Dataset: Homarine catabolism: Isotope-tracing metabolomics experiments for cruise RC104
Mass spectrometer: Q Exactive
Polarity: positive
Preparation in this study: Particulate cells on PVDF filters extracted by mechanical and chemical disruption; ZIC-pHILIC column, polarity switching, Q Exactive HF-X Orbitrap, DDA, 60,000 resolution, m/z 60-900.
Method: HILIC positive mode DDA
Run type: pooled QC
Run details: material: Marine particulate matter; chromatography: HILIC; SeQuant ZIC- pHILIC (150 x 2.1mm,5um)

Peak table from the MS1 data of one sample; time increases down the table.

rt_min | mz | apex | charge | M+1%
12.34 | 74.101 | 1.1e4 | - | -
12.34 | 94.051 | 8.5e3 | - | -
12.34 | 222.057 | 8.4e3 | - | -
12.36 | 95.049 | 2.9e4 | - | -
12.36 | 144.065 | 1.9e4 | - | -
12.36 | 290.268 | 9.9e3 | - | -
12.36 | 139.007 | 8.9e3 | - | -
12.36 | 357.008 | 8.5e3 | - | -
12.36 | 107.061 | 8.1e3 | - | -
12.39 | 162.076 | 5.1e4 | - | -
12.39 | 86.097 | 2.5e4 | - | -
12.39 | 246.156 | 1.7e4 | - | -
12.39 | 113.071 | 1.2e4 | - | -
12.39 | 528.035 | 1.1e4 | - | -
12.39 | 115.095 | 8.5e3 | - | -
12.41 | 197.128 | 1.3e4 | - | -
12.41 | 118.061 | 1.1e4 | - | -
12.41 | 125.000 | 8.8e3 | - | -
12.41 | 315.998 | 7.6e3 | - | -
12.43 | 522.203 | 5.2e4 | 1 | 29
12.43 | 159.017 | 1.3e4 | - | -
12.43 | 62.982 | 9.1e3 | - | -
12.46 | 215.089 | 1.7e4 | - | -
12.46 | 218.150 | 1.1e4 | - | -
12.46 | 175.123 | 8.8e3 | - | -
12.46 | 98.060 | 8.3e3 | - | -
12.46 | 166.980 | 8.3e3 | - | -
12.48 | 355.011 | 2.3e4 | - | -
12.48 | 123.394 | 1.6e4 | - | -
12.48 | 186.077 | 1.2e4 | - | -
12.48 | 285.144 | 1.1e4 | - | -
12.48 | 164.612 | 1.1e4 | - | -
12.48 | 160.023 | 9.3e3 | - | -
12.50 | 700.249 | 1.3e4 | - | -
12.52 | 115.059 | 2.0e4 | - | -
12.52 | 159.017 | 1.2e4 | - | -
12.52 | 183.033 | 9.3e3 | - | -
12.55 | 265.080 | 2.9e4 | - | -
12.55 | 111.541 | 1.1e4 | - | -
12.55 | 204.087 | 9.2e3 | - | -
12.55 | 206.055 | 9.0e3 | - | -
12.55 | 132.149 | 8.1e3 | - | -
12.57 | 164.981 | 9.2e3 | - | -
12.57 | 240.985 | 7.9e3 | - | -
12.59 | 141.014 | 2.2e4 | - | -
12.59 | 498.950 | 1.1e4 | - | -
12.59 | 185.070 | 9.5e3 | - | -
12.59 | 89.060 | 8.9e3 | - | -
12.59 | 647.883 | 8.0e3 | - | -
12.62 | 123.007 | 2.6e4 | - | -
12.62 | 120.102 | 1.3e4 | - | -
12.62 | 198.011 | 9.6e3 | - | -
12.62 | 230.248 | 9.3e3 | - | -
12.62 | 286.985 | 8.8e3 | - | -
12.62 | 303.959 | 8.7e3 | - | -
12.64 | 95.050 | 3.2e4 | - | -
12.64 | 139.988 | 1.3e4 | - | -
12.64 | 384.402 | 1.1e4 | - | -
12.64 | 258.082 | 8.5e3 | - | -
12.64 | 134.096 | 8.5e3 | - | -
12.64 | 98.080 | 8.3e3 | - | -
12.66 | 161.128 | 1.7e4 | - | -
12.66 | 219.022 | 1.3e4 | - | -
12.66 | 172.152 | 1.1e4 | - | -
12.66 | 308.990 | 8.5e3 | - | -
12.66 | 109.076 | 7.8e3 | - | -
12.68 | 88.040 | 2.1e4 | - | -
12.68 | 74.531 | 1.2e4 | - | -
12.68 | 247.129 | 1.0e4 | - | -
12.68 | 223.056 | 1.0e4 | - | -
12.68 | 159.017 | 9.4e3 | - | -
12.68 | 74.033 | 9.1e3 | - | -
12.68 | 261.946 | 8.8e3 | - | -
12.68 | 242.996 | 8.2e3 | - | -
12.71 | 238.067 | 2.7e4 | - | -
12.71 | 187.144 | 1.2e4 | - | -
12.71 | 205.118 | 1.1e4 | - | -
12.71 | 418.951 | 1.0e4 | - | -
12.71 | 183.078 | 9.7e3 | - | -
12.71 | 294.978 | 9.3e3 | - | -
12.71 | 181.163 | 8.9e3 | - | -
12.71 | 272.017 | 8.3e3 | - | -
12.73 | 197.041 | 2.6e4 | - | -
12.73 | 106.053 | 9.9e3 | - | -
12.73 | 98.072 | 8.3e3 | - | -
12.73 | 141.022 | 8.1e3 | - | -
12.75 | 95.050 | 3.2e4 | - | -
12.75 | 684.255 | 3.0e4 | 1 | 30
12.75 | 138.055 | 1.1e4 | - | -
12.75 | 74.024 | 8.8e3 | - | -
12.75 | 361.153 | 8.6e3 | - | -
12.75 | 123.112 | 7.9e3 | - | -
12.77 | 230.991 | 1.1e4 | - | -
12.77 | 315.003 | 1.1e4 | - | -
12.77 | 165.051 | 9.4e3 | - | -
12.77 | 128.118 | 8.2e3 | - | -
12.77 | 847.310 | 7.7e3 | - | -
12.80 | 409.984 | 8.6e3 | - | -
12.80 | 254.044 | 8.6e3 | - | -
12.80 | 145.985 | 7.9e3 | - | -
12.82 | 352.259 | 1.0e4 | - | -
12.82 | 234.185 | 9.6e3 | - | -
12.82 | 164.981 | 9.2e3 | - | -
12.82 | 300.965 | 8.8e3 | - | -
12.82 | 208.169 | 7.7e3 | - | -
12.84 | 319.114 | 1.2e4 | - | -
12.84 | 123.055 | 9.7e3 | - | -
12.84 | 132.149 | 9.3e3 | - | -
12.84 | 278.047 | 8.2e3 | - | -
12.87 | 190.047 | 9.1e3 | - | -
12.87 | 290.268 | 8.8e3 | - | -
12.87 | 91.543 | 7.9e3 | - | -
12.87 | 112.087 | 7.7e3 | - | -
12.87 | 115.964 | 7.7e3 | - | -
12.87 | 209.070 | 7.5e3 | - | -
12.89 | 140.011 | 2.5e4 | - | -
12.89 | 401.060 | 2.0e4 | - | -
12.89 | 846.307 | 1.8e4 | - | -
12.89 | 142.048 | 1.2e4 | - | -
12.89 | 169.047 | 8.8e3 | - | -
12.89 | 416.978 | 8.3e3 | - | -
12.91 | 462.217 | 2.0e4 | - | -
12.91 | 201.034 | 1.8e4 | - | -
12.91 | 396.394 | 1.4e4 | - | -
12.91 | 124.006 | 9.3e3 | - | -
12.91 | 390.939 | 9.2e3 | - | -
12.94 | 95.049 | 3.9e4 | - | -
12.94 | 277.139 | 2.1e4 | - | -
12.94 | 439.129 | 1.5e4 | - | -
12.94 | 198.012 | 1.4e4 | - | -
12.94 | 236.017 | 1.2e4 | - | -
12.94 | 97.084 | 1.1e4 | - | -
12.94 | 89.060 | 1.1e4 | - | -
12.94 | 217.107 | 1.0e4 | - | -
12.96 | 214.107 | 1.3e4 | - | -
12.96 | 219.047 | 1.2e4 | - | -
12.96 | 439.141 | 1.1e4 | - | -
12.96 | 147.008 | 7.7e3 | - | -
12.98 | 277.043 | 1.5e4 | - | -
12.98 | 368.957 | 1.2e4 | - | -
12.98 | 112.062 | 8.0e3 | - | -
12.98 | 109.101 | 7.8e3 | - | -
13.00 | 417.160 | 1.5e4 | - | -
13.00 | 325.043 | 1.2e4 | - | -
13.00 | 440.116 | 1.2e4 | - | -
13.00 | 277.103 | 9.3e3 | - | -
13.03 | 115.060 | 1.3e4 | - | -
13.03 | 344.955 | 8.4e3 | - | -
13.03 | 199.188 | 7.7e3 | - | -
13.05 | 334.089 | 2.3e4 | - | -
13.05 | 215.089 | 1.8e4 | - | -
13.05 | 525.892 | 1.2e4 | - | -
13.05 | 222.057 | 9.7e3 | - | -
13.05 | 392.287 | 8.8e3 | - | -
13.05 | 244.202 | 8.3e3 | - | -
13.05 | 179.162 | 8.1e3 | - | -
13.07 | 170.012 | 3.0e4 | - | -
13.10 | 130.134 | 1.1e4 | - | -
13.10 | 117.102 | 9.4e3 | - | -
13.10 | 243.016 | 9.0e3 | - | -
13.10 | 134.096 | 8.9e3 | - | -
13.12 | 84.012 | 4.7e4 | - | -
13.12 | 95.049 | 4.5e4 | - | -
13.12 | 397.971 | 1.5e4 | - | -
13.12 | 128.071 | 1.2e4 | - | -
13.12 | 242.995 | 9.0e3 | - | -
13.12 | 77.039 | 8.5e3 | - | -
13.12 | 109.076 | 8.2e3 | - | -
13.14 | 375.116 | 1.1e4 | - | -
13.14 | 374.962 | 8.3e3 | - | -
13.14 | 303.959 | 8.1e3 | - | -
13.16 | 275.171 | 3.7e4 | - | -
13.16 | 319.115 | 1.1e4 | - | -
13.16 | 82.053 | 8.0e3 | - | -
13.19 | 123.394 | 1.3e4 | - | -
13.19 | 311.966 | 1.2e4 | - | -
13.19 | 102.055 | 9.4e3 | - | -
13.19 | 62.982 | 9.1e3 | - | -
13.19 | 73.078 | 8.5e3 | - | -
13.19 | 280.002 | 8.2e3 | - | -
13.19 | 136.971 | 7.7e3 | - | -
13.21 | 496.917 | 2.1e4 | - | -
13.21 | 128.953 | 9.5e3 | - | -
13.21 | 503.911 | 9.2e3 | - | -
13.23 | 308.116 | 1.7e4 | - | -
13.23 | 543.941 | 1.0e4 | - | -
13.23 | 159.017 | 9.4e3 | - | -
13.26 | 303.177 | 5.1e4 | - | -
13.26 | 95.050 | 4.1e4 | - | -
13.26 | 120.972 | 3.5e4 | - | -
13.26 | 76.076 | 1.7e4 | - | -
13.26 | 232.093 | 1.2e4 | - | -
13.26 | 280.999 | 8.4e3 | - | -
13.26 | 165.146 | 8.1e3 | - | -
13.28 | 223.021 | 1.4e4 | - | -
13.28 | 61.048 | 1.1e4 | - | -
13.28 | 409.984 | 9.1e3 | - | -
13.30 | 335.073 | 4.1e4 | - | -
13.30 | 178.123 | 1.2e4 | - | -
13.30 | 436.342 | 9.8e3 | - | -
13.30 | 286.212 | 9.6e3 | - | -
13.30 | 133.063 | 8.4e3 | - | -
13.33 | 135.047 | 4.9e4 | - | -
13.33 | 239.985 | 2.8e4 | - | -
13.33 | 106.053 | 1.2e4 | - | -
13.33 | 418.951 | 9.3e3 | - | -
13.33 | 104.037 | 7.8e3 | - | -
13.35 | 143.039 | 1.4e4 | - | -
13.35 | 390.939 | 1.3e4 | - | -
13.35 | 220.919 | 1.2e4 | - | -
13.35 | 347.167 | 9.4e3 | - | -
13.35 | 524.896 | 9.3e3 | - | -
13.37 | 261.155 | 4.9e4 | - | -
13.37 | 223.986 | 2.5e4 | - | -
13.37 | 186.961 | 1.0e4 | - | -
13.37 | 169.047 | 8.7e3 | - | -
13.37 | 286.985 | 7.9e3 | - | -
13.37 | 324.968 | 7.9e3 | - | -
13.40 | 434.929 | 9.7e3 | - | -
13.40 | 75.094 | 8.6e3 | - | -
13.40 | 648.884 | 8.2e3 | - | -
13.40 | 170.027 | 8.2e3 | - | -
13.42 | 199.006 | 5.3e4 | - | -
13.42 | 221.023 | 3.9e4 | - | -
13.42 | 142.026 | 2.4e4 | - | -
13.42 | 412.947 | 1.5e4 | - | -
13.42 | 137.980 | 1.4e4 | - | -
13.42 | 133.097 | 1.3e4 | - | -
13.42 | 158.154 | 8.9e3 | - | -
13.42 | 324.059 | 7.8e3 | - | -
13.42 | 179.064 | 7.8e3 | - | -
13.42 | 315.003 | 7.7e3 | - | -
13.46 | 112.051 | 1.5e4 | - | -
13.46 | 97.040 | 1.1e4 | - | -
13.46 | 498.950 | 1.1e4 | - | -
13.46 | 180.109 | 9.0e3 | - | -
13.46 | 415.981 | 8.0e3 | - | -
13.49 | 83.016 | 2.5e4 | - | -
13.49 | 256.975 | 9.7e3 | - | -
13.51 | 95.049 | 4.0e4 | - | -
13.51 | 239.964 | 1.8e4 | - | -
13.51 | 229.950 | 1.1e4 | - | -
13.51 | 137.056 | 1.1e4 | - | -
13.51 | 123.015 | 1.0e4 | - | -
13.51 | 512.894 | 1.0e4 | - | -
13.51 | 160.012 | 9.9e3 | - | -
13.51 | 230.248 | 8.2e3 | - | -
13.53 | 240.998 | 4.7e4 | - | -
13.53 | 522.202 | 2.1e4 | - | -
13.53 | 123.394 | 1.5e4 | - | -
13.53 | 261.946 | 1.2e4 | - | -
13.53 | 261.143 | 1.1e4 | - | -
13.53 | 164.612 | 9.5e3 | - | -
13.53 | 197.128 | 9.5e3 | - | -
13.53 | 315.004 | 7.8e3 | - | -
13.53 | 642.887 | 7.6e3 | - | -
13.53 | 304.993 | 7.6e3 | - | -
13.56 | 669.865 | 8.8e3 | - | -
13.58 | 126.031 | 1.1e4 | - | -
13.58 | 278.063 | 8.6e3 | - | -
13.60 | 523.895 | 1.4e4 | - | -
13.62 | 95.049 | 4.3e4 | - | -
13.62 | 142.048 | 1.5e4 | - | -
13.62 | 273.126 | 1.1e4 | - | -
13.62 | 517.891 | 1.1e4 | - | -
13.62 | 135.102 | 1.1e4 | - | -
13.62 | 212.938 | 1.0e4 | - | -
13.62 | 104.908 | 7.7e3 | - | -
13.65 | 215.089 | 1.7e4 | - | -
13.65 | 166.073 | 1.2e4 | - | -
13.65 | 280.998 | 8.2e3 | - | -
13.65 | 196.975 | 7.7e3 | - | -
13.67 | 267.976 | 2.6e4 | 1 | 24
13.67 | 115.060 | 1.9e4 | - | -
13.67 | 144.052 | 1.4e4 | - | -
13.67 | 252.144 | 1.2e4 | - | -
13.67 | 183.078 | 9.9e3 | - | -
13.67 | 159.016 | 8.3e3 | - | -
13.69 | 439.994 | 1.3e4 | - | -
13.69 | 303.959 | 1.0e4 | - | -
13.69 | 301.952 | 9.0e3 | - | -
13.69 | 240.985 | 8.3e3 | - | -
13.69 | 354.977 | 7.8e3 | - | -
13.72 | 300.965 | 1.0e4 | - | -
13.72 | 187.144 | 8.6e3 | - | -
13.72 | 170.129 | 7.8e3 | - | -
13.74 | 101.079 | 9.5e3 | - | -
13.74 | 197.972 | 8.4e3 | - | -
13.76 | 142.048 | 9.8e3 | - | -
13.78 | 274.274 | 1.3e4 | - | -
13.78 | 663.861 | 8.4e3 | - | -
13.78 | 502.914 | 8.3e3 | - | -
13.81 | 158.015 | 3.0e4 | - | -
13.81 | 131.118 | 2.9e4 | - | -
13.81 | 99.056 | 1.2e4 | - | -
13.81 | 394.006 | 9.8e3 | - | -
13.81 | 170.027 | 9.8e3 | - | -
13.81 | 165.030 | 9.3e3 | - | -
13.81 | 243.016 | 7.7e3 | - | -
13.81 | 154.005 | 7.7e3 | - | -
13.83 | 195.974 | 4.5e4 | - | -
13.83 | 253.964 | 2.7e4 | - | -
13.83 | 238.988 | 2.7e4 | - | -
13.83 | 237.001 | 1.5e4 | - | -
13.83 | 198.012 | 1.5e4 | - | -
13.83 | 313.143 | 1.2e4 | - | -
13.83 | 138.055 | 9.4e3 | - | -
13.85 | 212.986 | 3.1e4 | - | -
13.85 | 247.960 | 1.9e4 | - | -
13.85 | 524.896 | 9.1e3 | - | -
13.85 | 525.893 | 8.1e3 | - | -
13.88 | 112.100 | 1.1e4 | - | -
13.88 | 236.953 | 1.0e4 | - | -
13.88 | 269.974 | 9.3e3 | - | -
13.88 | 544.937 | 8.4e3 | - | -
13.88 | 91.543 | 8.2e3 | - | -
13.90 | 173.992 | 2.2e4 | - | -
13.90 | 398.967 | 1.3e4 | - | -
13.90 | 558.917 | 9.9e3 | - | -
13.92 | 130.933 | 1.8e4 | - | -
13.92 | 74.033 | 9.5e3 | - | -
13.92 | 497.918 | 9.1e3 | - | -
13.92 | 203.955 | 9.0e3 | - | -
13.92 | 289.958 | 7.6e3 | - | -
13.94 | 201.001 | 1.3e4 | - | -
13.94 | 128.953 | 1.2e4 | - | -
13.94 | 392.287 | 1.1e4 | - | -
13.94 | 503.910 | 1.0e4 | - | -
13.97 | 89.071 | 1.5e4 | - | -
13.97 | 222.024 | 1.2e4 | - | -
13.97 | 88.113 | 1.0e4 | - | -
13.97 | 290.268 | 8.4e3 | - | -
13.97 | 133.063 | 7.5e3 | - | -
13.99 | 114.105 | 1.2e4 | - | -
14.01 | 416.977 | 8.0e3 | - | -
14.04 | 453.974 | 1.4e4 | - | -
14.04 | 345.941 | 1.4e4 | - | -
14.04 | 304.937 | 1.0e4 | - | -
14.04 | 261.946 | 9.8e3 | - | -
14.04 | 434.929 | 9.2e3 | - | -
14.04 | 188.923 | 8.1e3 | - | -
14.06 | 101.985 | 3.2e4 | - | -
14.06 | 232.983 | 2.4e4 | - | -
14.06 | 96.958 | 2.0e4 | - | -
14.06 | 154.948 | 1.4e4 | - | -
14.06 | 254.999 | 1.3e4 | - | -
14.06 | 279.159 | 1.1e4 | - | -
14.06 | 186.944 | 8.5e3 | - | -
14.06 | 186.016 | 7.7e3 | - | -
14.08 | 98.995 | 2.9e4 | - | -
14.08 | 346.949 | 1.5e4 | - | -
14.08 | 359.138 | 1.3e4 | - | -
14.08 | 77.039 | 9.5e3 | - | -
14.08 | 224.987 | 9.2e3 | - | -
14.08 | 142.123 | 8.4e3 | - | -
14.08 | 130.134 | 7.8e3 | - | -
14.10 | 171.959 | 3.8e4 | - | -
14.10 | 142.048 | 1.5e4 | - | -
14.10 | 159.008 | 1.4e4 | - | -
14.10 | 344.955 | 1.2e4 | - | -
14.10 | 103.087 | 1.2e4 | - | -
14.10 | 368.957 | 1.0e4 | - | -
14.10 | 123.015 | 1.0e4 | - | -
14.10 | 162.929 | 9.6e3 | - | -
14.10 | 141.022 | 8.6e3 | - | -
14.10 | 180.109 | 7.7e3 | - | -
14.13 | 165.064 | 5.4e4 | - | -
14.13 | 179.997 | 1.9e4 | - | -
14.13 | 307.956 | 1.5e4 | - | -
14.13 | 642.886 | 9.0e3 | - | -
14.13 | 159.016 | 8.3e3 | - | -
14.13 | 164.034 | 8.1e3 | - | -
14.15 | 123.394 | 1.5e4 | - | -
14.15 | 647.883 | 1.2e4 | - | -
14.15 | 179.064 | 8.9e3 | - | -
14.15 | 259.008 | 8.6e3 | - | -
14.15 | 122.969 | 8.3e3 | - | -
14.15 | 104.037 | 8.3e3 | - | -
14.15 | 147.008 | 8.3e3 | - | -
14.17 | 233.980 | 2.7e4 | - | -
14.17 | 190.956 | 1.7e4 | - | -
14.17 | 219.989 | 1.5e4 | - | -
14.17 | 181.163 | 8.4e3 | - | -
14.20 | 284.988 | 4.9e4 | - | -
14.20 | 279.001 | 1.4e4 | - | -
14.20 | 114.955 | 1.0e4 | - | -
14.20 | 123.066 | 9.4e3 | - | -
14.20 | 255.962 | 9.3e3 | - | -
14.20 | 117.066 | 8.9e3 | - | -
14.22 | 95.049 | 4.9e4 | - | -
14.22 | 99.988 | 1.2e4 | - | -
14.22 | 217.107 | 9.4e3 | - | -
14.22 | 123.112 | 8.8e3 | - | -
14.22 | 113.071 | 8.8e3 | - | -
14.24 | 282.969 | 2.6e4 | - | -
14.24 | 204.994 | 1.8e4 | - | -
14.24 | 220.133 | 1.7e4 | - | -
14.24 | 145.934 | 1.2e4 | - | -
14.24 | 684.254 | 9.7e3 | - | -
14.24 | 324.216 | 8.4e3 | - | -
